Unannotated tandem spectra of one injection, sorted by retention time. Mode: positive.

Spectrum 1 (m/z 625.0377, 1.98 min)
Masse 125.9945 Int. 2
Masse 243.9418 Int. 2
Masse 245.9359 Int. 1
Masse 269.9368 Int. 2
Masse 270.9789 Int. 2
Masse 274.9299 Int. 2
Masse 287.9460 Int. 2
Masse 290.9297 Int. 1
Masse 291.9404 Int. 1
Masse 292.9226 Int. 1
Masse 308.9407 Int. 1
Masse 309.9501 Int. 2
Masse 311.9437 Int. 2
Masse 331.9561 Int. 2
Masse 332.9487 Int. 2
Masse 333.9514 Int. 1
Masse 351.9603 Int. 2
Masse 391.9801 Int. 1
Masse 393.9687 Int. 4
Masse 413.9738 Int. 6
Masse 414.9750 Int. 1
Masse 415.9757 Int. 2
Masse 455.9888 Int. 3
Masse 456.9887 Int. 2
Masse 457.9849 Int. 2
Masse 475.9962 Int. 5
Masse 476.9932 Int. 2
Masse 477.9881 Int. 6
Masse 540.0039 Int. 15
Masse 541.0062 Int. 4
Masse 558.0151 Int. 6
Masse 559.0237 Int. 1
Masse 560.0192 Int. 1
Masse 622.0284 Int. 100
Masse 623.0317 Int. 40
Masse 625.0339 Int. 1

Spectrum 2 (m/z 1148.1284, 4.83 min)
Masse 86.0971 Int. 14
Masse 96.0433 Int. 20
Masse 102.0602 Int. 13
Masse 103.0507 Int. 14
Masse 120.0786 Int. 17
Masse 126.0559 Int. 44
Masse 136.0761 Int. 45
Masse 138.0566 Int. 74
Masse 139.0582 Int. 12
Masse 144.0659 Int. 28
Masse 159.0910 Int. 18
Masse 168.0647 Int. 60
Masse 186.0760 Int. 47
Masse 186.1203 Int. 18
Masse 204.0885 Int. 100
Masse 251.0966 Int. 12
Masse 260.1189 Int. 12
Masse 277.1465 Int. 12
Masse 336.8644 Int. 12
Masse 363.1714 Int. 12
Masse 366.1379 Int. 69
Masse 368.1727 Int. 13
Masse 373.1605 Int. 13
Masse 400.1901 Int. 13
Masse 488.2393 Int. 13
Masse 496.2085 Int. 12
Masse 512.2106 Int. 31
Masse 532.2466 Int. 13
Masse 575.2548 Int. 16
Masse 718.1615 Int. 12
Masse 731.4227 Int. 23
Masse 751.4819 Int. 13
Masse 950.6819 Int. 12
Masse 977.3564 Int. 12
Masse 1009.1684 Int. 12
Masse 1023.5285 Int. 14

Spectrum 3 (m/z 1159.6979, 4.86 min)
Masse 84.0430 Int. 8
Masse 110.0738 Int. 9
Masse 116.0572 Int. 8
Masse 126.0550 Int. 12
Masse 129.1011 Int. 23
Masse 136.0732 Int. 28
Masse 138.0555 Int. 36
Masse 159.0913 Int. 11
Masse 168.0654 Int. 39
Masse 171.0795 Int. 8
Masse 186.0759 Int. 35
Masse 204.0873 Int. 100
Masse 205.0913 Int. 10
Masse 256.1123 Int. 9
Masse 261.1609 Int. 11
Masse 266.1161 Int. 8
Masse 292.1058 Int. 10
Masse 293.1066 Int. 10
Masse 294.1819 Int. 17
Masse 301.6820 Int. 8
Masse 334.1897 Int. 8
Masse 336.1969 Int. 8
Masse 350.1499 Int. 9
Masse 351.1428 Int. 8
Masse 366.1391 Int. 37
Masse 367.1444 Int. 10
Masse 512.1994 Int. 8
Masse 513.2020 Int. 9
Masse 529.1965 Int. 8
Masse 577.2473 Int. 8
Masse 604.5242 Int. 8
Masse 638.3615 Int. 8
Masse 766.3932 Int. 9
Masse 829.4384 Int. 8
Masse 947.8459 Int. 9
Masse 1051.7015 Int. 8

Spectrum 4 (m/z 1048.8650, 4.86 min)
Masse 96.0443 Int. 32
Masse 110.0321 Int. 19
Masse 120.0809 Int. 20
Masse 126.0559 Int. 42
Masse 126.0747 Int. 17
Masse 129.1005 Int. 24
Masse 136.0764 Int. 49
Masse 138.0539 Int. 85
Masse 139.0543 Int. 16
Masse 143.1158 Int. 25
Masse 144.0659 Int. 57
Masse 159.0906 Int. 33
Masse 168.0652 Int. 52
Masse 169.1022 Int. 19
Masse 183.1454 Int. 27
Masse 186.0754 Int. 68
Masse 187.0940 Int. 24
Masse 204.0873 Int. 100
Masse 205.1470 Int. 18
Masse 214.1205 Int. 16
Masse 274.0860 Int. 31
Masse 294.1800 Int. 22
Masse 352.1378 Int. 17
Masse 363.1637 Int. 22
Masse 366.1391 Int. 81
Masse 371.1568 Int. 17
Masse 384.1883 Int. 17
Masse 426.7055 Int. 19
Masse 463.2272 Int. 18
Masse 479.2546 Int. 19
Masse 492.2179 Int. 19
Masse 512.1988 Int. 22
Masse 520.3170 Int. 19
Masse 528.1962 Int. 18
Masse 635.8478 Int. 19
Masse 659.9570 Int. 17

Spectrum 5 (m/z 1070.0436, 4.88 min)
Masse 84.0831 Int. 11
Masse 91.0537 Int. 12
Masse 92.0599 Int. 13
Masse 96.0461 Int. 11
Masse 108.0435 Int. 13
Masse 119.0486 Int. 12
Masse 120.0804 Int. 12
Masse 126.0556 Int. 42
Masse 129.0608 Int. 12
Masse 138.0230 Int. 11
Masse 138.0550 Int. 51
Masse 140.0575 Int. 12
Masse 168.0646 Int. 46
Masse 183.1123 Int. 11
Masse 186.0759 Int. 20
Masse 204.0856 Int. 100
Masse 240.0943 Int. 12
Masse 256.1522 Int. 14
Masse 266.1907 Int. 12
Masse 274.0958 Int. 16
Masse 311.2270 Int. 12
Masse 326.1854 Int. 10
Masse 350.1351 Int. 11
Masse 366.1385 Int. 31
Masse 370.0642 Int. 10
Masse 382.6859 Int. 11
Masse 512.1898 Int. 14
Masse 623.4578 Int. 14
Masse 658.2689 Int. 12
Masse 665.7245 Int. 10
Masse 683.2981 Int. 12
Masse 755.3885 Int. 11
Masse 858.4384 Int. 11
Masse 893.2933 Int. 11
Masse 943.2922 Int. 10
Masse 952.4048 Int. 10

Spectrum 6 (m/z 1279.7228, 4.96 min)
Masse 120.0816 Int. 27
Masse 126.0584 Int. 37
Masse 130.0647 Int. 23
Masse 136.0790 Int. 16
Masse 138.0550 Int. 54
Masse 139.0595 Int. 17
Masse 140.0717 Int. 16
Masse 144.0687 Int. 29
Masse 145.9142 Int. 15
Masse 159.8893 Int. 14
Masse 168.0670 Int. 30
Masse 186.0772 Int. 35
Masse 197.0460 Int. 16
Masse 204.0882 Int. 100
Masse 207.1679 Int. 15
Masse 226.1196 Int. 22
Masse 230.0768 Int. 16
Masse 265.1216 Int. 15
Masse 303.1168 Int. 15
Masse 305.9717 Int. 15
Masse 323.1753 Int. 14
Masse 355.1587 Int. 15
Masse 366.1461 Int. 22
Masse 368.1510 Int. 18
Masse 454.2032 Int. 19
Masse 512.1941 Int. 21
Masse 513.1916 Int. 15
Masse 531.2153 Int. 15
Masse 620.2458 Int. 17
Masse 788.4635 Int. 17
Masse 824.3972 Int. 17
Masse 861.3182 Int. 16
Masse 885.6696 Int. 16
Masse 946.2314 Int. 19
Masse 992.6164 Int. 15
Masse 1010.2550 Int. 17

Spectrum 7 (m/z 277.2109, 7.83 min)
Masse 84.0284 Int. 12
Masse 91.0565 Int. 13
Masse 116.9691 Int. 8
Masse 121.0311 Int. 13
Masse 123.0795 Int. 12
Masse 137.0601 Int. 13
Masse 137.9293 Int. 8
Masse 145.9789 Int. 7
Masse 149.0243 Int. 100
Masse 150.0295 Int. 23
Masse 155.0822 Int. 6
Masse 155.8853 Int. 9
Masse 156.8971 Int. 7
Masse 163.0694 Int. 10
Masse 165.0375 Int. 8
Masse 166.0555 Int. 7
Masse 167.0362 Int. 12
Masse 174.9026 Int. 8
Masse 177.0914 Int. 10
Masse 191.0867 Int. 7
Masse 194.9114 Int. 7
Masse 201.0453 Int. 7
Masse 201.9197 Int. 9
Masse 204.0296 Int. 7
Masse 212.9411 Int. 9
Masse 219.0651 Int. 10
Masse 227.9138 Int. 9
Masse 228.0909 Int. 5
Masse 231.1150 Int. 8
Masse 231.2540 Int. 9
Masse 233.1259 Int. 7
Masse 237.1311 Int. 10
Masse 248.1161 Int. 8
Masse 261.1424 Int. 9
Masse 265.1149 Int. 8
Masse 275.2764 Int. 18

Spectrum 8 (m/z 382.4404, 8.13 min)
Masse 83.9556 Int. 5
Masse 93.0696 Int. 6
Masse 107.0849 Int. 4
Masse 109.0999 Int. 7
Masse 118.9814 Int. 5
Masse 133.0339 Int. 6
Masse 133.9319 Int. 7
Masse 147.1124 Int. 5
Masse 157.1164 Int. 4
Masse 160.9694 Int. 4
Masse 173.0961 Int. 4
Masse 175.1421 Int. 5
Masse 184.0758 Int. 6
Masse 186.2270 Int. 5
Masse 186.9927 Int. 6
Masse 191.0237 Int. 5
Masse 199.1443 Int. 5
Masse 204.9137 Int. 5
Masse 212.8571 Int. 7
Masse 214.2569 Int. 19
Masse 215.2569 Int. 3
Masse 232.1316 Int. 4
Masse 245.2253 Int. 4
Masse 253.1546 Int. 5
Masse 264.2969 Int. 4
Masse 265.2712 Int. 4
Masse 267.1191 Int. 4
Masse 274.0610 Int. 4
Masse 308.0440 Int. 4
Masse 317.1642 Int. 4
Masse 324.3286 Int. 4
Masse 326.8233 Int. 6
Masse 344.2303 Int. 4
Masse 367.3352 Int. 4
Masse 378.3160 Int. 4
Masse 382.4405 Int. 100

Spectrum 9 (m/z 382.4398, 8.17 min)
Masse 101.0745 Int. 11
Masse 111.1149 Int. 10
Masse 115.9639 Int. 11
Masse 118.9619 Int. 10
Masse 132.0064 Int. 9
Masse 135.1238 Int. 12
Masse 152.9632 Int. 7
Masse 156.9594 Int. 12
Masse 177.0466 Int. 11
Masse 184.0685 Int. 12
Masse 186.2188 Int. 9
Masse 193.9691 Int. 13
Masse 201.1691 Int. 8
Masse 208.1102 Int. 9
Masse 214.2522 Int. 27
Masse 215.2624 Int. 10
Masse 219.0671 Int. 7
Masse 225.0898 Int. 11
Masse 242.8466 Int. 12
Masse 243.1127 Int. 9
Masse 244.9856 Int. 10
Masse 278.1302 Int. 8
Masse 282.2461 Int. 11
Masse 301.1541 Int. 8
Masse 307.0191 Int. 7
Masse 317.1995 Int. 8
Masse 323.1680 Int. 12
Masse 325.1902 Int. 15
Masse 326.7945 Int. 10
Masse 339.2253 Int. 11
Masse 343.2204 Int. 12
Masse 362.8040 Int. 7
Masse 363.0994 Int. 12
Masse 379.7130 Int. 10
Masse 380.3718 Int. 8
Masse 382.4391 Int. 100

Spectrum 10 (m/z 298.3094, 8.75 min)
Masse 82.0754 Int. 12
Masse 107.0814 Int. 9
Masse 109.1016 Int. 11
Masse 115.9671 Int. 8
Masse 117.0937 Int. 9
Masse 117.9643 Int. 8
Masse 121.1047 Int. 12
Masse 130.0901 Int. 9
Masse 135.0820 Int. 12
Masse 136.9738 Int. 8
Masse 139.9209 Int. 10
Masse 145.1178 Int. 7
Masse 147.1145 Int. 10
Masse 149.0667 Int. 11
Masse 151.1417 Int. 9
Masse 158.9678 Int. 6
Masse 159.1559 Int. 7
Masse 159.9644 Int. 8
Masse 162.0934 Int. 8
Masse 167.1765 Int. 10
Masse 179.1739 Int. 9
Masse 184.8866 Int. 11
Masse 192.8768 Int. 8
Masse 207.0874 Int. 9
Masse 212.8712 Int. 9
Masse 214.1027 Int. 8
Masse 219.1142 Int. 9
Masse 222.1436 Int. 13
Masse 225.1252 Int. 7
Masse 228.0606 Int. 11
Masse 228.1386 Int. 7
Masse 235.8805 Int. 8
Masse 278.8496 Int. 7
Masse 282.2824 Int. 10
Masse 283.2618 Int. 7
Masse 298.3105 Int. 100

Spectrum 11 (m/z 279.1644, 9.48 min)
Masse 87.0492 Int. 13
Masse 95.0884 Int. 14
Masse 101.0625 Int. 11
Masse 105.0714 Int. 8
Masse 117.0703 Int. 11
Masse 121.0328 Int. 10
Masse 123.1150 Int. 10
Masse 125.0214 Int. 9
Masse 131.0856 Int. 10
Masse 133.9322 Int. 10
Masse 149.0266 Int. 100
Masse 149.0917 Int. 12
Masse 150.0357 Int. 8
Masse 151.0765 Int. 5
Masse 155.0952 Int. 9
Masse 167.0902 Int. 10
Masse 168.9970 Int. 9
Masse 172.0991 Int. 7
Masse 173.0576 Int. 8
Masse 187.9081 Int. 7
Masse 189.0844 Int. 7
Masse 201.0481 Int. 8
Masse 203.0836 Int. 10
Masse 215.1820 Int. 6
Masse 218.1080 Int. 10
Masse 218.1340 Int. 11
Masse 219.0639 Int. 21
Masse 221.1185 Int. 7
Masse 221.2308 Int. 6
Masse 222.1190 Int. 8
Masse 232.2088 Int. 7
Masse 233.1367 Int. 8
Masse 234.1562 Int. 6
Masse 240.2716 Int. 8
Masse 242.1177 Int. 10
Masse 263.2238 Int. 8

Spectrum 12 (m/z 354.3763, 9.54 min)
Masse 107.0673 Int. 12
Masse 110.0956 Int. 11
Masse 113.0985 Int. 15
Masse 124.0883 Int. 14
Masse 133.0672 Int. 16
Masse 135.1181 Int. 15
Masse 148.9809 Int. 12
Masse 158.1560 Int. 14
Masse 160.0944 Int. 12
Masse 162.9035 Int. 15
Masse 163.1535 Int. 16
Masse 184.8910 Int. 21
Masse 185.1343 Int. 13
Masse 187.1902 Int. 14
Masse 188.1487 Int. 14
Masse 189.0059 Int. 13
Masse 193.1909 Int. 12
Masse 214.2114 Int. 11
Masse 218.1114 Int. 14
Masse 230.1525 Int. 11
Masse 244.2106 Int. 13
Masse 245.1465 Int. 11
Masse 256.2818 Int. 19
Masse 263.1629 Int. 11
Masse 277.1854 Int. 18
Masse 284.2971 Int. 54
Masse 285.3010 Int. 16
Masse 295.1638 Int. 11
Masse 296.3329 Int. 11
Masse 310.3152 Int. 14
Masse 321.1479 Int. 11
Masse 335.2494 Int. 12
Masse 339.3309 Int. 12
Masse 352.1562 Int. 17
Masse 352.3712 Int. 16
Masse 354.3737 Int. 100

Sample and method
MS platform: maXis
Run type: blank
Method: RPLC positive mode, maXis impact HD
Project: human breast milk metabolomics (positive mode)
MassIVE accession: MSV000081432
